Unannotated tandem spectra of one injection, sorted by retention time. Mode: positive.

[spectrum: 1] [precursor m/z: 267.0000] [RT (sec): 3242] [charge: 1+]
m/z;INTENSITY
249.1587;999
211.0547;649
169.1342;510
123.1002;294
197.2121;253
248.1203;220
195.2406;198
207.1302;180
231.2578;175
209.2193;157
183.1588;152
199.0273;142
239.1819;141
113.1223;124
83.0667;115
221.1935;101
125.0201;84
147.1473;83
225.1851;81
173.1220;71
137.1054;69
153.0984;64

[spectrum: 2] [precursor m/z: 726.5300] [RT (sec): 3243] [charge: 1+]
m/z;INTENSITY
365.2911;999
364.3252;721
366.2886;578
708.5958;365
362.3336;313
363.3418;225
361.3239;157
585.5334;27
707.6230;27

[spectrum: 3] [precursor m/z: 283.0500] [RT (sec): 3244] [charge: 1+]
m/z;INTENSITY
265.1533;999
247.2236;250
267.0815;211
157.1517;102
266.0166;97
113.0919;67
195.1548;65
223.2634;57
167.1923;53
255.3224;53
183.2001;50
256.0394;49
203.1601;48
189.1076;46
95.1315;37
209.1520;35
225.2020;35
137.0820;33
221.2302;29
123.0533;23
281.1068;22

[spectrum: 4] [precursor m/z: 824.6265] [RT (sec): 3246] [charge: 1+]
m/z;INTENSITY
766.5983;999
183.9805;462
806.5614;206
765.5315;121
627.6163;84
639.5981;69
185.0464;66
764.4082;49
683.7004;40
262.0282;34
526.3787;23
641.5294;23
525.5577;22
186.1978;21

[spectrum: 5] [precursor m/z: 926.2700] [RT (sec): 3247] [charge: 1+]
m/z;INTENSITY
891.3502;999
866.6678;420
355.2151;310
908.7506;261
583.3131;212
328.3672;188
916.8000;187
889.6785;185
431.1667;176
770.5984;163
356.1190;160
844.4773;156
504.8073;149
608.5256;149
760.4875;142
907.8013;140
447.3531;138
682.4736;137
552.4576;136
430.4961;129
711.6987;129
429.2261;121

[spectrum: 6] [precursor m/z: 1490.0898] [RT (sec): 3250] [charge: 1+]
m/z;INTENSITY
758.5928;999
732.7058;761
706.6606;478
941.6295;439
784.6407;416
942.7579;347
759.5685;311
756.5801;277
731.6412;234
746.7062;81
720.6918;75
772.6494;71
697.6646;70
721.6283;62
573.5753;62
718.5454;61
1431.1541;54
967.6609;48
770.7483;42
798.6140;40
743.6006;40
769.7622;36

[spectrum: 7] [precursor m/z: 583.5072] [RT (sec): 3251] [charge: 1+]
m/z;INTENSITY
279.2405;999
565.5717;269
269.2474;201
491.5386;164
285.1922;140
287.2499;97
277.2687;79
203.1815;77
267.1810;77
509.5252;76
547.6089;48
271.2791;47
225.1673;38
201.1822;38
297.2994;37
393.3288;35
219.1392;35
379.3937;33
493.5746;32
171.1076;30
161.1823;30
135.1131;30

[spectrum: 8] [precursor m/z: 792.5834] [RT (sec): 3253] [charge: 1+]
m/z;INTENSITY
184.0410;999
651.5935;668
734.6329;130
552.3723;29
732.6069;29
526.4071;27
607.6193;26

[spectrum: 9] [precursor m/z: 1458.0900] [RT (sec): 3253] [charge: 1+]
m/z;INTENSITY
692.5863;999
766.6490;561
737.6943;270
751.7384;254
780.7209;234
706.7296;205
925.7374;164
691.6278;142
756.9187;131
723.6465;117
693.2002;115
921.6224;96
621.4802;94
757.5558;74
768.5563;70
875.6082;69
742.4580;49

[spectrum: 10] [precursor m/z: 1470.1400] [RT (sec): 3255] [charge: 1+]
m/z;INTENSITY
735.6592;999
734.6740;603
736.6377;554
749.6508;145
748.6624;101
750.6368;77
1411.2266;65
918.6765;64
919.6932;47
917.7021;30

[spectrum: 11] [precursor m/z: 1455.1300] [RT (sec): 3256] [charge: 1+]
m/z;INTENSITY
720.6012;999
735.6394;939
734.5609;799
721.6104;776
719.6129;207
736.7379;149
748.5422;116
903.6775;109
749.7109;107
904.7579;98
737.7136;92
718.7621;88
918.8104;85
1396.1506;60
917.8911;52
722.5349;47
750.6552;43
717.7079;42
751.6969;30
858.7509;23
919.7714;22

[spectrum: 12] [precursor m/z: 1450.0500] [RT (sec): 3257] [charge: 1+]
m/z;INTENSITY
716.6219;999
734.6394;911
748.6871;152
730.7014;141
917.8628;93
1391.1906;65
899.8124;57
718.5377;48
735.6383;40
717.4805;38
902.8989;37
732.6663;36
715.6144;21

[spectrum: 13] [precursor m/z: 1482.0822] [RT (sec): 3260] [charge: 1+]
m/z;INTENSITY
748.6310;999
749.6132;748
735.5988;618
736.6842;487
734.6282;466
747.6569;402
746.6061;242
737.6721;162
767.6140;133
750.7031;120
1424.1646;106
762.6969;95
766.6860;90
716.6897;89
761.6570;84
763.7128;79
717.6689;48
918.7267;44
932.6992;43
931.7867;40
919.8175;30
930.8044;29

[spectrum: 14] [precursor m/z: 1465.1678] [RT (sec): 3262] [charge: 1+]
m/z;INTENSITY
917.6571;999
734.5991;699
731.6395;570
748.6285;88
745.7616;30
732.4906;26
713.6951;24
1406.2433;21
837.7987;20

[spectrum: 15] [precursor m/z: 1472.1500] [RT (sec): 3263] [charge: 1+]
m/z;INTENSITY
184.0734;999
185.0771;219
186.0778;114
124.9999;37

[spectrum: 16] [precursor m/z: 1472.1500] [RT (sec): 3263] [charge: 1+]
m/z;INTENSITY
736.6466;999
735.6648;697
737.6329;677
738.6179;264
734.6229;235
750.6510;148
749.6498;102
751.6552;97
1413.1914;71
920.8193;57
919.7480;46
748.6917;36
752.6813;35
921.6704;24
918.8113;22

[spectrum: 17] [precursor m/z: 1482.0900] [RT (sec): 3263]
m/z;INTENSITY
748.6307;999
747.7328;697
735.7032;650
734.6189;568
736.7064;318
746.6191;303
762.6642;138
749.6521;120
1423.2050;93
761.6799;90
750.6649;55
930.8292;48
745.8162;41
760.6865;39
919.8193;32
986.5975;31
767.1498;31
1229.8937;24
931.7987;23

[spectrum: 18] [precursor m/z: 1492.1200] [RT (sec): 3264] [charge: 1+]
m/z;INTENSITY
758.6295;999
734.6101;742
757.6261;262
756.5941;138
748.6298;131
772.6637;116
941.6211;50
698.6238;45
1433.1177;44
917.6716;43
697.5350;34
574.6102;30
759.5184;26
573.5913;25

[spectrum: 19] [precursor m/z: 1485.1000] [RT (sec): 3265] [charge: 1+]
m/z;INTENSITY
184.0734;999
1158.6345;134
1298.0375;130
185.0767;87
734.5674;43
420.9472;38
782.5078;34
1263.7277;34
492.7158;34
418.8650;33
491.8480;33
1375.4604;33
253.8999;30
145.8841;28

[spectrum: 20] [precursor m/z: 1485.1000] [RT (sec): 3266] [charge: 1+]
m/z;INTENSITY
750.6490;999
751.6261;763
735.7184;655
734.7091;391
749.6884;343
718.6985;190
766.6983;153
1133.6053;140
769.7304;136
1118.3361;131
950.9600;123
782.5236;118
934.6235;112
767.7065;106
690.5371;96
933.6353;87
736.8285;82
921.7941;81
768.9821;79
755.8199;76
783.7030;73
763.6749;73

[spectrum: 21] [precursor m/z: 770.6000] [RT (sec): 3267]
m/z;INTENSITY
183.9926;999
184.9935;249
711.4976;246
727.5052;185
185.9442;94
629.6018;75
752.5170;43
770.5909;33
587.5474;28

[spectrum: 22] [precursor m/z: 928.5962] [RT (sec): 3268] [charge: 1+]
m/z;INTENSITY
871.6317;999
910.9342;802
911.9607;755
892.8899;734
302.3630;647
737.7900;593
543.4459;569
363.3639;566
454.2265;565
342.0556;519
841.6949;515
596.5153;391
562.3920;389
734.6593;380
505.4165;363
865.4115;360
347.2609;353
694.7283;340
625.5219;330
807.5817;287
844.8070;262
341.3235;256

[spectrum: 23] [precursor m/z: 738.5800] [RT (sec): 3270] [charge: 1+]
m/z;INTENSITY
184.0733;999
186.0778;482
185.0770;435
187.0811;113
124.9999;40

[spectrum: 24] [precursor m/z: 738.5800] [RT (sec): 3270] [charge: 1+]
m/z;INTENSITY
184.0309;999
186.0238;558
185.0366;557
187.0226;145
679.5157;105
720.5978;56
187.9850;31

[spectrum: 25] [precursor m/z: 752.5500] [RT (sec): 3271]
m/z;INTENSITY
184.0732;999
388.2919;170
185.0770;157
389.2969;151
362.2779;115
387.2905;85
186.0768;73
363.2786;53
361.2691;41
350.0038;27
365.2614;27
91.0545;26
431.5076;25
124.0279;25
119.0851;25
233.2352;24
592.4654;24
722.2720;24
141.0500;22
164.1160;22
330.1873;21
97.9254;21

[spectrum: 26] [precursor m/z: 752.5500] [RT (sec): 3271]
m/z;INTENSITY
391.2801;999
734.5691;985
365.2619;783
390.2756;689
364.2736;665
392.2318;593
366.2568;442
388.2821;423
389.2704;331
611.5425;267
183.9504;229
362.2490;228
361.3279;183
363.2831;167
387.2877;149
583.6135;88
693.6035;78
722.7800;51
735.6699;43
624.2159;40
185.0244;40
609.4718;40

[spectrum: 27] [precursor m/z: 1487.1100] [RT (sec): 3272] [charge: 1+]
m/z;INTENSITY
1120.6670;999
756.7068;668
753.7510;618
694.6334;216
719.6965;151
748.6901;139
573.5818;137
752.8996;128
570.5524;123
697.7151;114
750.6809;99
735.7319;82
769.6666;81
1359.1063;78
551.8952;72
751.6866;62
1119.4073;61
768.7119;57
920.8373;56
718.7230;53
1112.5005;53
1361.1562;50

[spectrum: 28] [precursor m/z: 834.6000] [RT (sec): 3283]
m/z;INTENSITY
183.9572;999
774.5430;374
371.0403;275
445.0291;255
355.0081;222
429.0709;189
775.5442;162
340.9467;110
649.5116;84
816.4479;80
266.9219;63
773.5656;63
281.0086;52
560.2393;47
650.5543;43
447.0074;42
506.2897;41
268.0063;40
519.1524;31
578.2765;26
249.8910;25
651.5725;22

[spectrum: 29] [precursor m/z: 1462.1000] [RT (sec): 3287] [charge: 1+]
m/z;INTENSITY
728.4795;999
756.6948;645
914.7700;493
731.7460;404
748.8180;299
704.5594;255
734.6227;220
1231.9402;179
744.8103;149
944.8799;139
669.5934;139
1416.4705;134
716.6042;118
1403.0676;115
727.4396;115
697.7755;111
911.7419;110
915.4487;108
718.8547;107
743.8538;103
723.5015;102
903.6262;100

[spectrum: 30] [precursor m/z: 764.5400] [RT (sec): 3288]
m/z;INTENSITY
184.0732;999
185.0767;157
623.5030;121
186.0776;102
478.3310;52
705.4785;33
596.8798;21
731.6835;21
109.8931;21
544.8980;20
310.8230;20

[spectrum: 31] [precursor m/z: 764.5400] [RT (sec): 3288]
m/z;INTENSITY
623.5426;999
705.5811;249
184.0079;246
746.5906;200
478.4170;126
379.2710;100
378.3279;78
579.6084;77
721.5581;77
380.3519;57
186.0566;52
581.5525;41
479.4781;41
609.6013;36
185.0922;35
510.3821;34
386.2930;33
704.7313;31
385.3915;29
387.3376;28
552.5717;28
375.2860;26

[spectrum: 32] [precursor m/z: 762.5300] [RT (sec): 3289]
m/z;INTENSITY
184.0328;999
185.0084;298
378.2730;251
385.3626;109
186.0281;105
478.4571;59
744.6674;56
719.6321;33

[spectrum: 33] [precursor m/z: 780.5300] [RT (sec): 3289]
m/z;INTENSITY
639.6042;999
721.5769;912
184.0403;278
736.5455;136
597.5454;128
657.4803;109
722.6600;109
762.6436;85
540.1785;63
478.4609;48
763.5861;43
720.7017;42
392.2952;40
640.5266;35
600.6960;33
391.3355;30
264.2057;27
652.0225;26
618.8089;25
420.4274;22
505.4898;21
492.3342;21

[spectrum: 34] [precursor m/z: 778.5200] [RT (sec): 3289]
m/z;INTENSITY
184.0732;999
388.2924;340
389.2971;280
387.2888;240
390.3088;185
185.0770;69
391.3052;54
121.1014;47
133.1015;47
95.0862;37
261.0290;33
578.6695;31
673.3680;31
233.7906;28

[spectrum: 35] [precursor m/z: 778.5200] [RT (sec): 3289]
m/z;INTENSITY
391.3022;999
390.2668;933
637.6078;918
389.2692;674
388.2591;526
760.6216;371
392.3215;370
609.5321;236
387.3256;164
184.0107;137
743.6190;106
636.5659;57
638.3740;41
651.1276;40
720.5499;37
655.4752;35
734.6478;33
719.6344;33
654.8171;25
692.7367;25
718.5802;24
512.3942;24

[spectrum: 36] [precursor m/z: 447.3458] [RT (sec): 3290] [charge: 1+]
m/z;INTENSITY
289.1040;999
141.0932;705
307.1798;329
85.1124;175
99.1026;140
148.9950;53
431.1513;44
289.7921;40

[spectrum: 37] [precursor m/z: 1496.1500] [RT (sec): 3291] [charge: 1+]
m/z;INTENSITY
761.6398;999
735.6218;990
762.6228;659
734.6617;601
760.6394;546
736.5913;515
749.6488;140
775.7215;138
776.6709;120
1437.2086;114
918.7601;101
748.7129;98
750.6261;91
774.6353;83
944.7063;50
1129.6228;45
919.7032;38
945.7292;34
943.6964;33

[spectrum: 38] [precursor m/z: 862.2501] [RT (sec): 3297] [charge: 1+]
m/z;INTENSITY
184.0283;999
655.2162;805
445.1433;451
677.6224;438
355.1331;409
429.2198;400
371.1931;393
844.9427;299
802.5978;238
806.6879;227
341.1104;206
775.7361;188
565.1780;184
774.5228;176
207.9768;157
185.0848;139
207.0332;135
478.3622;133
479.5244;130
281.0817;124
639.1713;121
803.6412;119

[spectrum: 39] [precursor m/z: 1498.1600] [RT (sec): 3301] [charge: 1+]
m/z;INTENSITY
184.0732;999
185.0769;214
186.0776;111
124.9998;49

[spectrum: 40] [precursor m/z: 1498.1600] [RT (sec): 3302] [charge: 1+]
m/z;INTENSITY
762.6212;999
736.6232;984
763.6410;809
761.6364;777
735.6405;668
737.6179;575
734.6676;300
764.6204;275
738.6196;199
760.6856;198
750.6176;186
776.7286;178
1439.1592;147
749.6826;133
775.6517;121
777.7052;118
751.5918;112
1131.1643;60
946.7722;51
945.7184;49
748.7086;48
778.6257;42

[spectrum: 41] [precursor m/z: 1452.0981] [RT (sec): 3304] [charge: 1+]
m/z;INTENSITY
718.6232;999
734.6415;692
748.7312;125
732.6185;113
917.7228;96
692.7345;93
736.7257;71
716.6823;64
735.6898;61
1393.2511;44
760.9074;43
819.8680;29
731.7979;25
901.8235;24
749.7781;24
719.6302;23
706.5336;23
717.6411;22
1434.1318;22

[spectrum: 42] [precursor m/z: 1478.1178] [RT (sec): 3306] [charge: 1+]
m/z;INTENSITY
744.6437;999
734.6017;636
718.6598;238
760.6417;132
748.6128;122
758.7565;119
917.6595;66
1419.0823;62
743.8069;61
732.7020;31
774.7311;25
735.6600;24
927.8209;23

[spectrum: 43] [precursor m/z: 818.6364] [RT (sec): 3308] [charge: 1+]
m/z;INTENSITY
760.6132;999
677.5695;336
183.9986;106
759.6555;80
633.5719;67
758.5472;43
800.7605;21

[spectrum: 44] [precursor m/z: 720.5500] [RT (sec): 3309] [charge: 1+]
m/z;INTENSITY
579.5743;999
551.5410;388
184.0122;278
578.5834;138
577.5770;95
596.6508;22

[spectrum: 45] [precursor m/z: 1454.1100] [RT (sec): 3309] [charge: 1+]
m/z;INTENSITY
734.7043;999
720.6769;980
719.6345;412
735.6799;350
718.6758;306
736.6741;192
748.7606;172
1395.1310;146
760.7140;138
733.6854;104
694.6971;92
917.8208;74
678.6495;61
761.6573;51
762.6028;48
920.1515;47
918.8589;45
692.6544;43
749.6996;43
903.7651;37
732.7432;36
790.5594;35

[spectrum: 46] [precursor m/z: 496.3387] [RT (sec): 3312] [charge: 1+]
m/z;INTENSITY
478.3260;999
183.9728;393
479.3832;95
104.0947;72
451.5546;36

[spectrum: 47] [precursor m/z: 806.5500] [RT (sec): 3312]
m/z;INTENSITY
747.5691;999
184.0097;916
623.5902;178
665.6188;135
748.6246;134
788.6410;116
621.6354;94
746.6099;86
789.7197;64
651.7099;64
683.3232;30
763.7291;29
762.9691;26
505.4250;22
639.2424;22
550.9385;22
624.4990;21
661.5219;21

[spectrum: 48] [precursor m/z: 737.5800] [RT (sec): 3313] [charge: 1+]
m/z;INTENSITY
184.0734;999
185.0771;360
186.0778;272
124.9999;37
187.0812;36

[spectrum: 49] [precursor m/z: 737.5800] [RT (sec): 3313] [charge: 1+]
m/z;INTENSITY
184.0262;999
185.0017;437
186.0223;301
186.9919;46

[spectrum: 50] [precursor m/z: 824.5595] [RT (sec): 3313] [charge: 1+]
m/z;INTENSITY
806.6354;999
683.6200;646
183.9970;577
765.5604;523
748.6932;416
750.6133;357
639.7549;229
764.6537;185
627.6731;170
641.5680;164
824.5637;163
650.4716;154
807.5406;153
788.7228;122
766.5789;122
665.5653;113
682.6248;113
478.3449;106
720.8469;92
678.5249;87
622.7070;83
438.4398;78

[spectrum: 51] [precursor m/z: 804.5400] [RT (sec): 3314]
m/z;INTENSITY
745.5110;999
183.9609;505
605.6150;348
746.6064;316
663.5371;263
786.5779;259
621.5251;217
619.6578;188
503.2469;131
429.1349;104
744.8748;104
355.0838;80
787.6587;73
756.6285;65
677.4037;61
184.8441;61
478.3874;57
445.2408;52
519.2007;51
675.5409;50
550.4259;49
769.4109;42

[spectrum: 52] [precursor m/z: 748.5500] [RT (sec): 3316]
m/z;INTENSITY
364.2652;999
385.2636;395
730.5928;150
184.0275;90
705.5356;50
607.5575;33
365.1435;27
266.3203;26
689.5485;24

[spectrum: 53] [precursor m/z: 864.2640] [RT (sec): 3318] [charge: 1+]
m/z;INTENSITY
355.0834;999
815.2279;975
503.1436;295
829.2513;282
429.0648;241
445.1374;229
371.1027;188
577.1434;169
281.0711;166
814.2556;160
519.1370;104
341.0256;79
782.7383;78
266.9750;58
799.2052;30
593.1205;29
355.8782;23

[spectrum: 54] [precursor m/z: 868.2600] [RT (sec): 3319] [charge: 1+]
m/z;INTENSITY
819.2404;999
357.0771;493
833.2793;368
818.6132;231
356.0726;225
355.0956;197
358.0887;185
505.2456;148
373.1952;113
431.1258;111
359.0959;101
447.1735;101
507.1221;88
506.1539;87
432.2166;76
579.0853;75
281.0593;75
817.2235;72
521.3064;67
580.2373;64
581.2300;63
283.1561;59

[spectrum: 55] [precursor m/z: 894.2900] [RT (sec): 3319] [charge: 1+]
m/z;INTENSITY
355.0072;999
817.2002;957
357.0410;646
356.0422;584
831.3721;303
505.1228;264
816.4896;224
431.0396;224
445.0484;214
371.1200;206
447.0709;201
429.1147;178
504.0970;171
579.1234;161
446.1570;154
373.0877;152
281.0001;147
340.9695;144
430.1082;136
267.0161;130
503.0823;128
372.0542;118

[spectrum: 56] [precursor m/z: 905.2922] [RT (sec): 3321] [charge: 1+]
m/z;INTENSITY
860.5847;999
887.2675;676
566.0633;646
845.2982;609
638.1459;472
888.0905;444
354.0186;408
573.5687;309
699.5714;287
635.7806;269
815.6849;268
713.0148;260
700.5620;247
476.1336;240
698.2144;238
846.0607;236
473.2787;235
760.7722;234
842.4836;226
888.7533;219
599.5140;217
868.7784;207

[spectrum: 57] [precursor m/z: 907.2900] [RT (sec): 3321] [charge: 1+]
m/z;INTENSITY
430.1033;999
355.0294;503
429.1911;494
341.0753;351
342.0334;327
889.6038;289
604.5458;231
356.0473;203
640.1421;198
846.8612;187
655.2411;178
742.3009;178
491.2829;177
815.9539;174
589.6565;174
585.3422;172
651.2092;159
478.3783;156
349.3990;152
636.3048;147
566.6034;127
714.2726;124

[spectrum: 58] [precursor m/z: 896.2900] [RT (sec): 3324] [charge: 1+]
m/z;INTENSITY
357.1798;999
819.3668;740
355.1747;674
833.3813;503
356.0887;365
358.0435;311
818.5032;258
373.0790;248
507.1128;245
431.1288;240
447.2456;199
579.2689;181
506.1612;181
504.1784;172
283.0533;170
359.1287;163
505.2745;150
375.1284;149
448.2853;141
430.2487;139
281.1176;136
521.1676;127

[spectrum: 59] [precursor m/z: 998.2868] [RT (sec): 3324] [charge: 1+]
m/z;INTENSITY
963.1873;999
429.0345;493
503.1224;329
355.0621;303
281.0683;217
371.0457;165
445.1289;119
341.0223;98
266.9507;71
519.1124;57
961.7456;49
947.3834;45
741.1146;37
325.0515;32
251.0032;28
415.1111;25
504.1307;25
782.4579;24
369.1499;23
429.9501;21

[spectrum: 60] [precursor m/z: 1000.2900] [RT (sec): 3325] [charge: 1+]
m/z;INTENSITY
965.0841;999
429.1637;228
430.2006;200
431.1306;149
355.0868;136
505.1784;122
504.2788;117
356.2033;92
357.0318;90
502.9990;82
281.0874;78
371.1096;72
340.9981;71
446.1175;55
447.1541;53
282.1302;47
727.2616;45
521.2675;45
372.2674;45
373.2148;38
948.9310;37
965.7969;36

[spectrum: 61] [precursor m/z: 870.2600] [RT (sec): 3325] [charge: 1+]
m/z;INTENSITY
184.0732;999
843.7443;84
350.2794;81
99.9500;79
323.9555;79
274.1400;77
839.7679;76
646.5894;74
345.1952;74
114.1398;73
97.0896;70
740.4152;70
436.7724;68
691.9897;66

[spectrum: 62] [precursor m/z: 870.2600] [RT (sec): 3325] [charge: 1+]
m/z;INTENSITY
870.2650;999
821.1882;365
357.0275;129
835.2216;119
359.0537;101
358.0329;90
820.5377;86
356.0284;40
507.0820;37
355.1121;35
373.0716;34
506.1289;31
449.1417;30
433.1577;29
581.1649;28
432.0896;27
431.0541;23
283.0063;21
583.1947;20
447.1768;20
360.0399;20
448.1819;18

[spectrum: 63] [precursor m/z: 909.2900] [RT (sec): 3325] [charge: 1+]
m/z;INTENSITY
649.6487;999
849.7401;991
891.2991;926
726.7672;558
848.8253;447
430.1253;441
283.0681;393
237.1265;385
850.6901;384
357.2221;348
874.9485;327
725.7231;310
800.2407;310
238.2508;282
358.1838;280
429.1122;249
873.2788;236
874.3099;235
431.1380;235
342.3671;230
832.5555;226
744.4420;196

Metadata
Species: Mus musculus
Acquired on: LTQ Orbitrap Velos
Study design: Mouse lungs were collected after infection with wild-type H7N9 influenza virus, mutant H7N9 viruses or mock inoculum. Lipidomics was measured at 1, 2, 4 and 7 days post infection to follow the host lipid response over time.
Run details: treatment: mock infection (PBS); time: 4 days; material: lung; method: lipidomics LC-MS/MS positive mode, LTQ Orbitrap Velos
Study: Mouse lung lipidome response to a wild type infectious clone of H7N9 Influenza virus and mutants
